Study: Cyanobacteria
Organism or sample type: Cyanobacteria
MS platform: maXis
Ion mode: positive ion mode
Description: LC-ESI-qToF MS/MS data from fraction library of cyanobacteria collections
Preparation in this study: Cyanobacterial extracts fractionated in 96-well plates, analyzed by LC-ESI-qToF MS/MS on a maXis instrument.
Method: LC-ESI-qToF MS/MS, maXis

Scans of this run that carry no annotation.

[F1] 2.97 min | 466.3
466.3	88
449.3	162
448.3	169
432.3	62
431.3	342
430.3	641
414.3	51
413.3	276
412.3	999
374.0	44
343.2	44
338.3	96
337.3	268
319.2	118
293.2	58
266.2	44
251.2	56
249.2	42
229.2	57
227.1	146
225.2	58
216.2	44
215.2	59
213.2	91
211.1	94
210.1	52
209.1	85
184.1	46
175.2	46
173.1	46
161.1	49
159.1	52
158.1	43
157.1	71
147.1	83
139.1	57

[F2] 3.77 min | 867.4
817.8	57
793.9	91
790.7	55
769.7	72
745.4	62
739.3	64
699.5	52
665.7	50
583.2	58
566.2	60
521.1	68
487.9	52
479.0	60
456.8	64
455.2	91
454.2	159
453.2	999
438.2	48
437.2	67
437.2	152
323.0	50
294.5	58
61.5	58

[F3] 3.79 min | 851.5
439.2	116
438.2	264
437.2	999

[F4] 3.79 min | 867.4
455.2	135
454.2	204
453.2	999
437.2	45

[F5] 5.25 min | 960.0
960.0	999
915.1	62
908.8	64
906.2	62
887.3	62
880.0	69
877.6	60
864.4	62
861.3	64
830.7	66
811.6	62
786.7	74
782.3	72
770.8	60
748.7	78
719.8	76
716.8	62
673.3	62
628.8	79
582.8	64
479.9	62
404.2	72
368.9	66
326.9	72
226.9	150

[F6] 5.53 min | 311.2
311.2	999
311.2	31
309.1	95
308.2	37
307.4	62
299.1	42
295.2	50
292.2	48
283.0	38
267.2	43
263.9	37
241.0	52
235.1	36
230.9	43
167.1	48
164.5	41
157.9	47
152.5	38
135.1	38
135.0	45
79.4	39
70.2	54
52.8	47

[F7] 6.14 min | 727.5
727.8	38
727.5	999
727.4	27
727.3	42
725.1	36
724.4	32
636.0	43
617.8	40
604.8	32
587.3	32
557.3	34
510.1	36
483.2	31
478.1	39
448.2	52
444.9	31
419.2	23
376.0	53
372.2	37
366.6	43
337.2	32
317.1	41
313.2	44
309.2	37
301.2	32
288.9	32
253.1	45
226.9	58
146.1	39

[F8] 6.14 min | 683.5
683.4	999
681.5	47
620.8	51
597.4	54
595.2	52
582.8	52
578.8	51
573.8	50
562.7	71
559.4	48
544.8	55
478.8	50
457.0	47
415.9	52
359.2	47
348.3	46
315.2	56
303.1	46
301.3	48
255.9	48
253.3	54
226.9	88
201.2	46
160.0	47

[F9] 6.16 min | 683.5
683.6	27
683.4	999
680.5	35
667.6	30
645.3	35
632.3	39
619.1	32
617.5	30
598.3	25
597.3	28
596.8	21
570.8	36
559.1	39
539.8	41
535.0	30
492.9	52
414.9	29
414.3	41
409.1	31
393.2	29
321.2	36
300.3	29
269.0	41
231.1	33
227.0	32
200.1	33

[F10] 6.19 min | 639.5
639.4	999
636.7	39
636.5	30
636.5	29
592.8	38
573.8	41
567.3	49
561.8	46
557.2	52
553.3	72
507.8	45
505.0	44
498.8	42
465.3	46
458.6	46
396.4	38
395.9	45
384.9	45
375.2	51
374.9	41
372.2	36
369.2	44
359.2	45
347.2	48
331.2	43
313.2	53
294.9	36
228.0	38
227.0	72
159.0	40
133.0	43

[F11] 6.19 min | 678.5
678.5	999
676.4	355
661.4	279
628.9	413
602.8	423
598.3	355
593.8	423
573.2	384
564.1	355
485.2	355
455.3	403
445.4	346
435.2	346
415.3	365
291.2	336
273.2	442
201.0	355
199.1	451

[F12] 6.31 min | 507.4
507.3	999
504.3	40
500.6	44
478.7	39
441.2	65
440.1	54
426.1	44
421.2	49
408.1	44
387.9	44
381.2	38
381.2	44
375.3	39
372.4	58
371.2	50
366.0	38
359.2	50
346.1	41
288.9	44
269.1	75
255.9	45
232.1	39
216.0	41
185.1	51
174.0	52
155.1	38

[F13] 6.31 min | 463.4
463.7	79
463.3	999
443.2	71
442.2	85
434.8	94
433.2	79
421.3	92
420.2	69
389.7	128
387.8	88
378.1	81
365.1	73
351.0	77
337.2	100
321.1	69
310.2	73
294.2	71
272.3	71
262.9	83
247.0	85
219.1	55
215.1	92
215.0	77
179.0	94
155.1	98
111.0	69

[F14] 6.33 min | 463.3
463.3	999
463.2	79
440.1	74
437.2	66
419.2	70
397.2	68
392.9	66
377.2	134
365.2	96
362.9	81
340.8	55
314.9	77
269.0	66
233.0	81
188.1	103
186.1	109
181.0	66
111.0	86

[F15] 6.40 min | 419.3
419.3	999
419.2	169
417.3	26
407.4	22
403.3	20
401.8	20
389.9	23
379.3	25
357.0	25
352.9	21
350.9	21
345.2	22
338.0	23
336.6	20
334.6	22
313.2	21
313.2	41
312.8	21
300.9	22
293.3	21
293.1	30
291.2	22
286.9	28
284.5	31
283.1	29
282.9	23
265.2	25
260.1	23
219.1	24
216.9	32
214.9	26
192.9	24
179.1	20
171.1	21

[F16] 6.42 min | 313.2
313.3	36
313.2	999
311.2	38
281.3	38
275.1	35
271.2	34
270.3	34
269.0	60
266.9	36
258.2	41
257.2	33
250.9	32
237.1	38
235.2	32
223.2	31
214.9	44
212.1	37
203.1	43
122.0	35
113.1	39
95.4	33

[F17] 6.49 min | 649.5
649.5	999
647.4	55
646.4	85
612.1	94
600.8	87
582.9	87
582.0	106
573.0	81
555.2	106
491.8	101
448.8	83
411.2	99
360.9	90
325.3	92
320.2	110
313.2	85
306.2	85
293.3	81
286.6	92
227.0	92
220.9	110
130.0	85

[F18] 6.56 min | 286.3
286.3	999
286.2	81
286.1	74
284.3	105
277.7	63
268.3	53
258.6	61
257.2	63
220.9	76
203.1	71
199.4	64
198.6	66
158.9	66
158.0	93
155.1	56
147.1	58
145.1	58
143.1	60
142.2	85
63.1	56

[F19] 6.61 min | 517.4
517.5	51
517.4	999
517.3	54
515.3	61
513.2	71
508.8	54
507.5	51
501.4	50
493.9	51
468.6	59
453.5	61
442.8	50
442.3	63
439.1	61
432.9	74
431.9	51
427.7	73
405.9	64
381.8	61
380.0	63
335.8	61
303.9	57
288.9	51
263.1	53
226.9	60
225.9	53
214.9	34
176.1	73

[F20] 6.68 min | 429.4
429.3	999
405.2	74
387.2	58
386.0	64
370.8	73
368.5	94
362.9	69
360.1	80
356.2	87
350.9	82
334.2	73
331.1	64
329.2	73
315.2	134
292.7	102
259.0	98
227.0	269
205.2	53
198.7	78
130.0	87
96.2	84

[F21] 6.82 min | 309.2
309.3	48
309.2	999
309.1	127
309.1	34
307.2	50
307.2	37
297.9	57
295.0	59
293.2	60
289.2	71
279.1	46
271.5	69
267.2	46
260.0	62
256.3	46
247.1	43
239.2	59
239.1	70
236.9	57
229.0	68
221.1	63
221.1	52
215.1	60
206.9	54
195.0	64
174.9	53
170.0	54
161.1	54
111.1	63
66.1	73

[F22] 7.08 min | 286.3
286.3	999
284.3	118
284.3	66
275.6	47
270.6	36
268.3	36
257.3	40
241.6	35
238.5	41
185.1	44
181.1	36
161.1	48
158.1	36
135.2	41
122.0	40
109.1	35
106.3	37
103.1	41
100.3	36
71.4	39

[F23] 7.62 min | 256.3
256.3	999
254.3	34
243.0	33
236.9	39
232.0	34
225.1	44
214.9	55
210.1	33
209.3	53
208.2	44
207.6	41
204.6	34
197.0	43
196.1	47
196.1	52
190.2	41
179.1	38
176.9	41
173.1	36
166.9	39
164.2	44
149.1	36
145.1	34
133.1	47
123.1	42
121.1	42
121.1	42
115.9	41
111.6	53
102.1	53
71.6	43
69.4	42
63.3	55
62.7	39
48.4	45

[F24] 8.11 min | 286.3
286.3	999
284.3	61
284.3	54
271.2	50
268.3	57
247.0	50
243.2	57
233.7	69
225.2	54
220.9	53
203.9	62
191.1	78
177.2	56
161.1	66
140.7	60
127.1	49
123.1	60
115.1	74
99.2	69
89.2	64
87.1	48

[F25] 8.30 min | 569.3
569.7	63
569.5	43
569.4	77
569.2	999
567.3	88
551.5	118
491.1	66
389.1	91
362.9	66
330.1	77
329.5	68
314.3	66
313.3	129
273.8	70
223.1	77
159.0	72

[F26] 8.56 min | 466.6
466.8	52
466.5	999
466.4	50
466.3	108
464.8	42
464.3	41
463.8	43
460.8	41
437.2	47
421.4	45
421.4	50
393.9	55
384.5	69
382.8	82
377.3	39
372.6	66
293.4	39
290.1	46
278.7	54
266.0	42
243.3	54
194.9	52
192.9	51
145.0	49
136.9	56
135.1	55
133.0	43

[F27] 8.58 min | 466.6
466.8	73
466.5	999
466.5	52
466.3	143
463.8	52
463.3	55
443.2	54
442.2	60
439.8	52
431.3	48
425.3	62
421.3	57
403.2	65
399.3	67
396.9	52
389.1	55
380.8	80
370.7	81
370.3	52
361.3	51
354.2	76
353.2	57
339.2	57
337.9	55
333.0	54
330.9	45
326.9	54
305.2	81
301.8	62
262.9	87
248.5	73
226.9	57

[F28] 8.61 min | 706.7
707.0	78
706.6	999
706.5	156
703.6	85
703.4	87
673.4	76
612.7	96
498.4	74
488.9	87
486.9	78
458.8	87
447.2	91
446.0	85
434.0	80
430.9	167
379.3	78
319.1	96
309.9	80
306.9	156
280.0	96
251.2	111
227.0	122
173.1	87
147.0	80
72.8	91

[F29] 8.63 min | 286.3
286.3	999
286.3	34
286.1	45
284.7	39
284.3	30
284.3	61
276.4	40
268.3	40
253.1	50
243.2	45
223.1	61
220.9	166
216.9	40
207.1	44
205.1	59
197.0	47
169.5	33
157.1	54
155.1	57
127.2	61
87.8	39

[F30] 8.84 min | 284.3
284.7	19
284.4	33
284.3	999
282.3	45
266.3	30
242.2	45
238.8	54
238.2	32
230.4	36
206.8	35
206.2	42
183.2	35
179.1	29
177.0	31
165.9	48
134.9	30
134.1	41
129.1	33
125.4	32
115.9	29
109.1	35
93.1	32
83.1	28
56.4	34
49.1	29

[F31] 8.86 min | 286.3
286.4	58
286.3	943
286.2	51
286.2	62
284.3	999
284.2	55
283.0	46
279.1	51
269.8	43
269.3	43
268.3	100
261.1	67
257.1	55
254.1	58
253.2	50
252.1	51
227.1	53
220.9	110
218.5	61
215.2	50
207.1	63
200.7	45
195.0	64
172.2	57
169.4	56
159.1	47
135.1	62
119.1	55
109.1	46
102.1	52

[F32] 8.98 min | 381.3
381.3	999
381.1	44
379.8	51
379.3	55
379.2	48
371.3	49
371.2	44
370.8	60
367.5	67
365.3	42
348.1	69
340.2	45
331.2	57
313.2	45
305.2	55
280.8	51
235.1	66
213.1	48
191.6	55
172.6	58
162.9	53
159.0	52
151.1	48
145.9	42
109.1	55
108.0	55
77.1	50
57.3	45

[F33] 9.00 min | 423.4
423.8	43
423.3	999
423.3	35
421.2	39
405.3	41
404.8	37
397.3	35
392.1	47
382.5	36
381.8	36
381.3	45
380.3	56
379.8	105
375.1	35
371.3	134
371.2	36
370.9	48
370.8	117
364.7	48
363.3	49
362.0	45
361.8	55
361.2	35
353.2	35
295.2	35
288.9	54
255.7	54
242.9	45
242.2	41
220.9	41
218.9	37
215.2	43
192.6	41
191.1	41
167.0	47
155.1	47

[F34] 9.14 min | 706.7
706.6	999
704.6	61
704.5	74
704.2	65
704.1	62
704.0	167
703.9	84
701.6	65
690.4	74
651.3	57
633.4	58
573.0	57
532.4	70
506.0	59
495.6	57
467.5	68
458.4	61
430.9	125
415.3	57
386.2	55
377.9	77
371.2	72
362.9	116
348.2	58
347.2	54
341.2	59
331.2	54
324.2	64
310.9	54
263.1	61
262.9	59
258.2	55
232.2	68
227.0	112
159.0	67
125.0	55

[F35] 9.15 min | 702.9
700.0	216
635.5	250
633.5	233
628.7	227
624.9	187
615.5	216
614.4	238
566.2	204
565.1	221
523.8	221
519.3	278
432.9	187
431.9	267
430.9	874
424.4	221
399.1	210
383.9	204
362.9	380
352.9	210
349.8	199
301.2	216
293.1	204
292.3	244
288.9	216
267.1	272
226.9	999
190.1	250
159.0	250

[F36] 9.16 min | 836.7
836.6	232
834.8	177
833.5	214
833.2	195
790.6	455
778.5	167
770.8	172
706.6	335
631.6	167
613.2	172
598.3	195
596.2	167
590.8	167
583.3	999
577.4	205
566.9	260
544.7	195
525.3	181
503.0	205
476.5	172
434.9	177
430.9	325
357.2	223
341.3	251
341.0	195
314.3	167
301.2	321
297.1	167
289.1	190
247.0	205
242.9	228
227.0	418
220.9	181
216.9	242
159.0	228
145.5	270

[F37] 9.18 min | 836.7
833.5	216
833.2	233
832.9	301
822.6	216
789.4	250
702.9	244
661.8	227
634.9	221
634.9	227
603.9	216
585.8	295
585.2	227
584.3	369
583.3	999
577.2	295
532.9	221
517.3	227
503.3	244
493.2	233
478.7	221
430.9	307
406.2	221
352.8	250
321.2	227
320.9	227
271.0	221
264.7	244
242.9	210
230.2	238
227.0	267
196.0	272
190.0	261
175.1	284
159.0	261
159.0	250
147.0	324

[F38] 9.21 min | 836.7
836.6	177
834.5	265
833.5	265
791.6	265
790.6	265
770.8	258
710.3	265
706.6	598
702.9	401
654.5	245
653.5	299
634.9	245
626.6	258
584.3	353
583.3	686
579.2	184
566.9	659
560.9	272
535.3	285
535.2	299
451.2	245
449.3	245
430.9	170
426.9	272
295.2	251
288.9	238
267.0	340
242.9	313
226.9	999
215.1	320
199.0	272
184.9	306
159.0	591
147.0	544
145.6	251
104.0	320

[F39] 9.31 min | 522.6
522.6	999
520.9	75
480.3	75
479.3	79
453.8	92
391.1	86
371.2	75
321.9	90
314.8	98
301.2	96
237.1	98
208.1	94
195.2	84
173.2	73

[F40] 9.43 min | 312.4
312.4	60
312.3	999
312.2	66
312.1	70
310.3	63
294.9	55
293.3	92
272.3	57
265.4	74
247.9	55
246.8	48
224.9	49
197.1	48
185.9	64
183.1	82
159.0	71
108.0	53
